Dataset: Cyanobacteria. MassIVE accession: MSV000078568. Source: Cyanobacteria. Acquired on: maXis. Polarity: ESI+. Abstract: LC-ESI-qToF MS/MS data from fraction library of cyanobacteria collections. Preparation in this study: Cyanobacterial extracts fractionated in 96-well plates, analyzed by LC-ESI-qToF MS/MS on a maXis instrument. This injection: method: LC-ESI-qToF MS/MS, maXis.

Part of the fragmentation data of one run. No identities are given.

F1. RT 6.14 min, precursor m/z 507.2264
Mass: 112.0475 123.0756 149.1381 163.1149 163.1454 171.0594 177.1266 183.0140 184.1085 187.1475 220.0674 226.9538 227.0711 273.0493 290.0789 304.1053 313.2750 347.0994 384.2510 422.2355 424.8276 435.2256 440.1878 483.2617 491.2997 491.3481 505.2331 505.3355
Relative intensity: 23.9 29.6 33.0 24.4 30.1 24.4 29.0 31.8 25.6 25.6 25.6 27.3 24.4 29.0 26.7 27.8 28.4 24.4 25.0 28.4 25.6 32.4 31.2 27.8 29.0 25.6 27.3 100.0

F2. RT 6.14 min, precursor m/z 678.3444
Mass: 145.0957 150.0995 164.0667 165.0878 171.0881 237.2203 247.1989 254.1407 273.2137 292.2314 311.2006 311.2497 342.0907 380.8456 437.2621 461.1764 488.7361 498.3239 542.9300 547.3761 611.8058 612.7413 630.2966 633.1772 635.3070 667.9033 675.2048 676.2496
Relative intensity: 46.1 44.0 41.8 50.6 75.9 41.8 100.0 46.1 44.0 46.1 42.9 48.4 46.1 46.1 47.3 48.4 48.4 45.1 41.8 41.8 49.4 44.0 44.0 62.7 47.3 42.9 48.4 44.0

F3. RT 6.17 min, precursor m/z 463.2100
Mass: 91.0554 134.1023 151.1472 154.0872 155.1759 169.0848 171.0595 197.0195 203.1836 224.1539 234.1779 243.1163 287.2372 289.1039 309.2242 335.0285 338.1534 356.2151 365.1502 387.8402 388.2439 395.3016 423.2490 424.2525 429.1286 430.2625 443.2582 447.2372
Relative intensity: 21.7 19.1 16.6 22.1 17.0 21.3 20.9 20.4 17.0 18.3 16.2 16.6 17.9 19.6 18.7 19.1 17.0 18.3 18.3 20.9 19.1 18.7 100.0 49.8 20.0 22.6 17.0 19.1

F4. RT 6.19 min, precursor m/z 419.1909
Mass: 129.0514 132.9870 147.0666 155.0648 183.0437 259.0845 266.1266 323.0780 340.2092 341.1788 385.2984 400.7559 409.2290 419.1905
Relative intensity: 63.1 51.3 47.4 39.5 48.7 67.1 55.2 47.4 67.1 56.6 48.7 67.1 80.3 100.0

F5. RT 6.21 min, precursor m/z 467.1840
Mass: 163.1530 173.1293 246.8377 273.2268 274.1452 284.9067 307.1629 321.2171 329.0999 351.1555 370.2302 375.1856 380.2089 395.2045 407.1744 423.2468 424.2520 425.2635 428.2106 442.2551 447.7342 448.3534 451.7345 464.2307 464.3041 464.9099 465.2452 465.3076
Relative intensity: 15.3 13.8 11.7 15.1 12.7 11.7 14.3 15.8 12.2 12.2 15.6 16.4 15.6 15.8 13.8 31.4 58.2 18.7 14.8 13.5 14.8 16.4 15.6 12.2 100.0 13.0 14.3 30.7

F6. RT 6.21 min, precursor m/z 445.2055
Mass: 119.0852 125.0658 139.0334 144.0358 151.0541 161.1336 171.1133 173.1005 187.1477 195.1303 233.1405 252.1872 273.2262 282.1927 285.1923 287.2289 293.1164 296.1664 309.2414 385.2712 386.2754 387.2091 395.2607 402.1669 409.2738 427.2924 428.2906 443.2947
Relative intensity: 39.3 47.0 100.0 47.9 39.3 41.9 41.9 41.9 56.4 44.5 55.5 43.6 92.3 39.3 47.0 41.0 47.9 46.1 42.7 60.7 59.0 41.0 48.7 40.2 64.1 94.0 44.5 75.2

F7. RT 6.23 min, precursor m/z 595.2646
Mass: 111.0409 121.1012 143.0275 147.9982 155.0668 171.0647 175.1434 232.1754 237.0457 255.9043 259.1194 274.1355 287.1481 335.2688 357.0868 357.1657 391.2173 411.1391 469.2317 469.7795 470.2454 508.1530 509.2643 510.2768 565.7584 568.7345 576.3945 592.4366
Relative intensity: 34.8 47.8 34.8 34.1 34.1 35.5 35.5 33.3 34.8 47.1 39.9 39.9 37.7 35.5 33.3 41.3 42.0 39.9 41.3 60.1 51.4 34.1 100.0 35.5 42.0 37.0 52.9 87.7

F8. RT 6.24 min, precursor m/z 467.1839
Mass: 111.1143 126.1005 186.1444 203.1835 238.8905 240.1099 245.2243 257.0706 258.2332 258.8571 273.1546 324.8687 397.7183 414.8877 423.2520 424.2513 426.2643 431.2001 441.2573 443.4753 445.5183 447.2367 454.3564 460.2369 463.2954 464.2325 464.3035 465.3080
Relative intensity: 20.7 18.4 16.2 16.2 16.5 21.4 15.4 17.3 17.7 19.6 19.6 19.6 16.5 15.4 15.4 24.8 15.8 16.5 21.1 16.5 15.8 19.2 15.8 17.3 22.6 15.4 100.0 27.5

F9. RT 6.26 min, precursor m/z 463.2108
Mass: 139.0951 149.0215 176.0663 187.1475 194.1172 199.0928 200.1459 227.1997 229.1864 241.1156 287.1414 291.1135 379.1352 387.4522 405.2230 417.6605 423.2488 424.2509 424.2906 441.1319 441.2620 443.2407 445.2887 447.3051 448.2883 451.7602 460.7792 461.2605
Relative intensity: 55.5 44.4 37.6 42.7 36.7 100.0 37.6 39.3 36.7 36.7 43.6 37.6 38.5 41.9 37.6 40.2 95.7 64.9 41.9 44.4 60.7 38.5 92.3 37.6 37.6 38.5 53.0 45.3

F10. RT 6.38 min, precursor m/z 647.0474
Mass: 226.1418 257.0701 375.2506 398.8532 438.8938 448.3527 462.1589 504.1676 505.1619 519.1644 550.1345 553.1734 554.1577 555.1557 557.7606 563.1807 565.2301 572.0647 573.0931 575.1528 587.1439 606.1559 606.7507 607.1821 608.1788 621.1173 622.1492 644.1457
Relative intensity: 29.8 25.1 36.8 25.7 29.8 25.1 26.3 28.1 25.1 25.7 36.3 29.8 100.0 32.8 25.7 29.2 39.2 26.9 26.3 30.4 32.8 32.2 26.9 70.8 28.7 26.9 30.4 25.7

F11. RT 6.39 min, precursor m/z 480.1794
Mass: 119.0862 127.1482 147.1157 157.1049 159.1190 162.0506 164.1149 165.0134 173.1295 174.1359 177.1633 188.0083 206.0397 208.1023 216.0942 217.1104 217.9468 232.9275 257.2296 268.1228 272.1618 300.1688 320.1619 335.1479 364.9232 463.2690 463.3146 477.2997
Relative intensity: 47.7 69.8 52.3 59.3 51.2 48.8 61.6 53.5 100.0 53.5 57.0 57.0 84.8 63.9 59.3 50.0 54.6 60.4 48.8 55.8 61.6 61.6 65.1 55.8 55.8 61.6 58.1 57.0

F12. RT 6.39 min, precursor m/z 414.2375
Mass: 119.0818 121.0638 127.1482 135.1154 145.0978 146.1038 159.1190 166.1348 171.0799 171.1112 183.0971 209.1172 271.1520 272.1525 273.2155 295.2046 325.2375 356.2781 361.2644 364.8282 367.2684 379.2536 397.2932 398.2939 399.2070 399.3302 412.2930 412.3472
Relative intensity: 10.0 8.5 10.6 10.8 9.5 9.5 9.1 10.2 8.7 8.9 9.1 12.3 100.0 24.8 12.9 10.2 10.2 8.9 8.9 10.8 10.0 15.9 55.5 17.2 10.6 9.3 12.7 10.2

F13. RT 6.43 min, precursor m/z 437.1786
Mass: 125.0435 133.0805 171.1166 178.1183 179.0356 205.1166 209.1113 227.0077 227.1276 233.0463 239.1334 247.2474 253.1423 267.1694 291.2275 315.1781 321.1493 352.1704 358.7391 359.1501 374.1919 397.1825 413.1020 417.2537 422.3212 423.2540 435.2515 435.3209
Relative intensity: 18.2 26.3 20.7 19.7 19.2 18.7 18.7 30.8 20.2 19.2 19.7 18.2 21.7 22.2 21.2 44.4 17.7 25.8 21.7 17.7 20.7 18.2 20.7 17.7 20.2 20.2 100.0 19.7

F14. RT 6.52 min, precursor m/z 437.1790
Mass: 107.0803 163.0361 216.9232 231.1729 259.0908 279.1460 286.3124 298.1834 354.1786 356.4402 375.0431 375.8914 395.2538 396.2598 396.8496 397.2581 399.3229 400.9668 404.7529 413.2613 415.7236 416.1977 418.1037 419.4556 423.2623 435.2292 435.2560 435.3016
Relative intensity: 6.3 5.0 5.7 5.7 5.5 5.2 4.6 4.6 7.7 5.6 6.7 4.8 100.0 34.5 5.2 5.9 5.7 6.8 5.1 18.6 6.4 5.6 6.3 5.6 4.8 7.1 12.1 11.5

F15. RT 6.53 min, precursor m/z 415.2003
Mass: 99.0837 127.1439 147.0749 155.0940 161.1300 163.1454 165.1261 167.1085 173.1372 175.1196 185.1308 203.1771 209.1240 215.1508 253.1931 259.1708 273.2203 275.2332 282.1861 285.1841 311.2005 314.2231 362.2551 379.2602 380.2644 397.2732 398.2776 413.2710
Relative intensity: 18.7 19.0 17.5 19.4 22.9 17.5 17.8 22.2 21.3 18.1 17.8 17.1 21.3 18.7 20.9 17.1 37.1 27.6 19.4 23.2 18.7 17.5 25.4 100.0 30.8 67.6 28.9 25.7

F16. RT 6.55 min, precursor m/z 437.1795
Mass: 161.0933 165.0889 168.1185 177.1194 205.9498 210.1169 219.1033 221.0308 241.1347 273.0724 277.2444 305.1786 315.1787 329.1470 341.1089 363.1966 365.2054 367.6736 395.2522 396.2569 397.2606 398.2681 413.2652 413.7497 414.2634 418.2566 422.2071 434.2835
Relative intensity: 6.4 6.0 5.3 7.9 6.2 6.2 5.3 5.3 5.5 7.6 5.7 5.5 9.0 6.2 5.7 6.8 6.3 6.2 100.0 35.1 5.5 5.5 6.8 6.0 16.6 5.5 5.4 7.3

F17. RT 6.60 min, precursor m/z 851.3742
Mass: 173.1295 179.1051 217.1931 226.9390 261.1481 288.9145 319.2235 335.2654 385.1806 437.2629 438.2664 441.3092 443.2410 479.0807 497.8536 509.2888 517.2793 522.2534 610.2275 644.7613 685.4608 781.2272 810.5284 820.5407 826.1761 847.4998 849.4492 849.5270
Relative intensity: 6.1 6.4 5.9 4.9 5.9 5.8 5.0 5.0 5.6 100.0 13.8 5.3 5.5 4.8 5.8 10.3 5.1 5.1 5.4 6.9 4.8 6.3 8.9 5.1 5.3 6.1 4.8 6.9

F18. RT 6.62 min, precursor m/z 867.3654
Mass: 145.0960 226.9513 230.2033 253.1937 257.2281 273.2183 300.9600 339.1756 367.2509 370.1316 421.2230 437.2613 438.2715 448.2618 453.1578 453.2600 454.2650 455.2644 494.3044 513.7087 551.2621 631.4174 735.5114 753.3563 831.4933 863.5081 864.4872 865.4513
Relative intensity: 6.6 5.4 7.7 5.6 5.3 5.4 5.9 5.4 5.6 6.2 6.8 32.1 22.0 5.9 6.7 100.0 29.8 14.2 6.7 8.1 6.3 5.9 7.3 6.2 5.8 7.2 8.1 8.5

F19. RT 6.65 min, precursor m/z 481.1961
Mass: 117.0672 133.0882 135.0789 163.0339 190.0883 200.9748 201.1694 253.0797 263.9923 285.7847 300.9185 322.1851 349.0156 358.1373 366.7019 415.1804 417.2304 422.9149 437.2655 438.2698 439.2727 454.9895 458.2209 469.7805 472.2204 474.2202 478.3086 479.2768
Relative intensity: 15.9 19.9 14.6 14.3 13.7 13.1 14.3 13.7 13.7 16.2 14.3 13.4 14.6 15.6 14.6 15.0 15.3 14.0 100.0 62.0 32.4 17.1 15.9 17.1 14.0 24.9 22.7 61.7

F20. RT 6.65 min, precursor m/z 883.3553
Mass: 159.1197 196.1243 214.1077 227.1072 257.2274 275.0395 285.1057 317.0377 333.2432 337.2105 451.3129 453.2610 454.2589 471.2220 481.1654 493.2741 501.3278 593.2911 608.2911 610.2676 747.3552 772.7200 797.6030 823.4684 827.3100 841.8821 863.5256 881.5361
Relative intensity: 9.4 12.3 9.0 11.3 18.7 8.8 10.7 11.7 11.1 9.6 9.6 100.0 17.0 10.1 9.9 9.4 13.1 9.6 9.6 12.1 9.2 9.4 8.8 9.9 14.0 9.9 10.3 10.1

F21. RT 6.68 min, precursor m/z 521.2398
Mass: 186.1472 203.1353 231.0490 234.0743 257.1154 257.2271 259.2383 274.2147 276.2415 277.9341 284.9809 315.1799 335.1560 354.1339 378.9339 379.6663 389.2168 449.2306 454.8360 463.2943 464.3099 472.2802 481.3313 501.2557 503.2937 507.3192 507.4134 518.3228
Relative intensity: 63.4 54.8 64.6 100.0 62.2 54.8 56.1 62.2 53.6 56.1 53.6 47.5 54.8 62.2 57.3 47.5 60.9 59.7 53.6 54.8 58.5 54.8 51.2 50.0 56.1 60.9 53.6 56.1

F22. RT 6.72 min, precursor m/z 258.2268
Mass: 97.1012 107.0824 113.9639 126.1385 127.0721 127.1529 133.0857 141.1229 165.1594 178.1635 186.1743 207.1709 215.9250 217.9972 218.0706 223.1242 227.0768 229.2347 240.2332 256.1685 256.1908 256.2593 256.3020
Relative intensity: 41.7 42.7 38.8 40.8 35.9 46.6 35.9 34.0 41.7 42.7 36.9 36.9 35.0 46.6 47.6 42.7 46.6 50.5 38.8 41.7 43.7 62.1 100.0

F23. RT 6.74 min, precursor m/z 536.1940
Mass: 173.1289 238.0916 244.0505 247.0787 257.2142 267.0428 320.1590 342.1055 375.1512 392.1862 394.9019 396.8498 407.0903 456.2076 460.3821 471.7137 485.2892 496.7307 503.2802 505.7517 506.2664 507.2878 512.7160 518.2888 519.2914 520.2917 529.2303 534.2993
Relative intensity: 8.7 8.5 8.9 8.3 8.5 9.4 8.7 9.8 10.2 8.3 9.1 9.2 9.6 9.4 9.2 8.7 12.6 9.2 11.1 8.5 9.8 10.9 8.9 100.0 37.5 14.2 10.2 15.2

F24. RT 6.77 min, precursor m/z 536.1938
Mass: 147.1186 158.9690 163.1507 169.1005 199.1509 244.0609 253.1460 267.9674 359.2262 385.1883 387.2452 390.1482 398.8427 424.1109 476.2065 494.2050 499.2802 503.2987 503.7720 514.7733 517.3046 518.2883 518.3687 519.2914 520.2876 521.2988 528.9872 533.3116
Relative intensity: 7.0 6.7 6.5 6.3 6.4 12.4 6.4 7.6 6.7 6.5 6.5 7.3 6.7 6.4 6.8 7.0 7.0 8.3 8.7 6.7 9.6 100.0 7.7 51.9 14.2 6.5 7.7 9.4

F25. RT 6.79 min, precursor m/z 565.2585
Mass: 123.1155 167.0754 215.0988 226.9498 248.2440 257.0519 286.2255 287.1520 294.9356 301.1187 362.9192 369.0872 409.1451 437.1547 458.8600 471.2392 492.7306 505.6720 514.7328 521.3222 525.3234 527.2177 527.3320 529.3077 534.2726 536.2153 541.7448 544.2625
Relative intensity: 65.0 58.8 60.0 55.0 67.5 61.3 52.5 58.8 95.0 67.5 85.0 53.8 55.0 57.5 53.8 53.8 56.2 63.7 65.0 70.0 57.5 58.8 100.0 53.8 62.5 61.3 63.7 60.0

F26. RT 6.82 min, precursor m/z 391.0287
Mass: 93.0675 109.8614 114.1339 142.9560 149.0197 161.1286 167.0339 194.9886 219.1768 257.2300 258.9819 275.0190 279.1659 285.1419 318.2072 329.2407 335.2468 344.2581 348.9033 349.0817 353.1794 371.2226 374.1804 388.2122 388.2632 388.9143 389.1789 389.2625
Relative intensity: 29.4 41.9 43.4 33.1 50.0 32.4 31.6 32.4 31.6 41.9 37.5 27.9 39.7 29.4 30.2 36.0 41.9 28.7 28.7 27.9 30.2 41.2 46.3 33.1 36.8 33.8 58.1 100.0

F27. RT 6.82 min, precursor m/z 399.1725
Mass: 119.0836 127.0365 141.0508 151.1398 158.1094 169.0614 175.0701 175.1407 179.0658 185.1295 187.1093 187.1542 193.0856 195.0983 197.0305 200.0783 201.1633 205.0854 215.1012 219.1709 232.1086 294.8564 299.0740 363.2361 381.2372 392.1544 396.3804 397.3690
Relative intensity: 87.9 52.5 48.5 55.6 100.0 48.5 58.6 58.6 73.7 54.5 51.5 88.9 53.5 55.6 46.5 59.6 52.5 52.5 48.5 50.5 63.6 52.5 47.5 82.8 94.9 54.5 93.9 49.5

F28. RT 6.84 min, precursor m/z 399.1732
Mass: 127.1084 145.1013 147.1133 153.0511 159.1155 161.1324 171.1096 172.1190 175.1451 189.1245 189.1599 193.0852 201.1621 220.1055 233.1191 241.1251 271.1279 273.1455 273.2192 274.2254 287.1615 301.1695 311.1676 313.1778 314.1718 363.2302 381.2424 382.2465
Relative intensity: 21.6 29.2 30.9 15.5 15.2 29.5 13.3 14.7 14.0 16.4 14.0 31.1 17.7 16.1 14.5 13.4 24.4 36.0 61.7 19.6 16.1 13.1 24.6 13.3 13.3 19.4 100.0 31.3

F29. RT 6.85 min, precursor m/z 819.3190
Mass: 133.1062 148.0126 186.1334 255.1470 256.9619 295.1945 305.1260 313.2477 315.0982 334.2491 351.8790 413.1706 421.2336 422.2348 422.3292 423.2384 439.2487 474.9383 499.2914 542.2991 549.2067 649.2901 651.0456 663.3799 683.2785 734.4410 775.8570 815.5313
Relative intensity: 8.1 9.0 8.9 7.8 7.6 13.4 7.6 7.8 8.1 7.6 7.4 8.0 100.0 41.2 7.6 12.1 10.1 8.1 8.5 8.5 8.9 8.5 7.6 8.0 8.3 7.6 8.3 13.7

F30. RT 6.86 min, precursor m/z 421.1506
Mass: 117.0928 146.0873 149.0226 161.1286 169.8359 171.0803 174.0575 199.1450 239.1459 256.1845 285.1522 288.9152 289.1038 295.1947 335.1996 347.1403 347.2218 382.2197 389.9355 393.1207 400.2502 400.8754 404.2209 406.2637 413.1508 415.2121 418.2260 419.2754
Relative intensity: 12.3 16.0 16.0 14.1 16.7 13.5 15.4 12.3 13.2 20.8 12.6 13.5 12.9 14.5 12.9 13.8 14.8 18.9 15.7 12.6 13.5 12.9 14.8 13.5 13.2 13.2 13.5 100.0
